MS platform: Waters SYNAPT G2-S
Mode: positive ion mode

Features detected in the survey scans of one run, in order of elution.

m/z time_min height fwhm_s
419.293 7.74 4.2e3 55
455.314 7.80 1.9e4 30
437.304 7.80 1.4e4 26
471.308 7.80 1.3e4 16
395.293 7.80 1.3e4 16
441.335 7.80 5.6e3 16
375.177 7.80 5.6e3 25
457.293 7.80 5.0e3 30
427.283 7.80 4.8e3 56
100.957 7.80 3.5e3 90
655.343 7.89 3.0e4 17
413.303 7.89 2.2e4 17
469.293 7.89 1.1e4 17
431.314 7.89 1.0e4 17
503.334 7.89 8.4e3 25
457.328 7.89 6.7e3 30
387.287 7.89 5.7e3 26
393.278 7.89 3.8e3 26
359.219 7.95 4.5e4 12
411.289 7.95 4.0e4 17
487.301 7.95 3.0e4 17
429.299 7.95 2.5e4 14
461.288 7.95 2.3e4 33
445.293 7.95 2.0e4 21
389.193 7.95 1.2e4 17
443.278 7.95 1.2e4 30
375.214 7.95 1.1e4 22
269.226 7.95 9.4e3 14
443.313 7.95 8.9e3 17
409.309 7.95 7.7e3 42
139.988 7.95 5.3e3 115
449.325 7.95 5.1e3 26
387.177 7.95 5.0e3 25
335.220 7.95 4.9e3 17
483.269 7.95 4.6e3 30
399.177 7.95 3.4e3 17
486.264 8.03 9.0e3 86
538.255 8.03 7.9e3 69
429.334 8.03 3.5e3 51
437.192 8.09 1.1e6 12
119.086 8.09 1.0e5 17
570.281 8.09 9.0e3 60
411.324 8.09 5.8e3 63
467.282 8.09 5.4e3 85
133.064 8.09 5.1e3 26
447.345 8.09 4.2e3 26
351.215 8.09 3.7e3 35
345.167 8.17 2.3e4 12
643.283 8.17 1.0e4 81
393.314 8.17 3.9e3 90
621.300 8.17 3.4e3 72
500.275 8.24 5.4e4 21
565.308 8.24 5.2e4 17
361.234 8.24 2.3e4 17
525.313 8.24 6.4e3 21
303.231 8.24 4.5e3 17
522.284 8.30 3.6e4 38
544.266 8.30 1.8e4 74
476.277 8.30 1.5e4 12
556.222 8.30 6.9e3 81
339.268 8.30 6.5e3 64
401.193 8.30 4.4e3 16
645.331 8.30 3.4e3 94
464.282 8.38 2.6e5 64
295.101 8.38 2.3e5 12
482.292 8.38 1.9e4 35
485.286 8.38 1.2e4 30
583.322 8.38 1.1e4 51
623.314 8.38 1.1e4 63
500.303 8.38 9.2e3 39
341.305 8.38 7.3e3 67
271.206 8.38 6.3e3 26
321.258 8.38 3.7e3 73
494.323 8.44 1.5e6 18
516.304 8.44 2.0e5 21
359.240 8.44 2.0e4 13
485.323 8.44 5.8e3 25
184.074 8.53 1.0e6 18
545.341 8.53 1.0e6 18
361.273 8.53 9.5e5 18
502.292 8.53 9.4e5 14
542.320 8.53 4.4e5 14
566.320 8.53 2.1e5 14
337.273 8.53 1.8e5 18
503.331 8.53 4.1e4 23
385.273 8.53 2.7e4 18
125.000 8.53 2.4e4 23
269.226 8.53 2.3e4 18
203.179 8.53 1.5e4 21
104.107 8.53 1.4e4 26
484.250 8.53 7.5e3 30
547.286 8.53 3.3e3 25
526.291 8.59 4.2e4 14
665.443 8.67 4.5e5 13
709.469 8.67 3.8e5 16
753.495 8.67 2.2e5 16
660.487 8.67 9.5e4 13
681.416 8.67 6.5e4 13
466.283 8.67 2.1e4 64
528.306 8.67 1.1e4 30
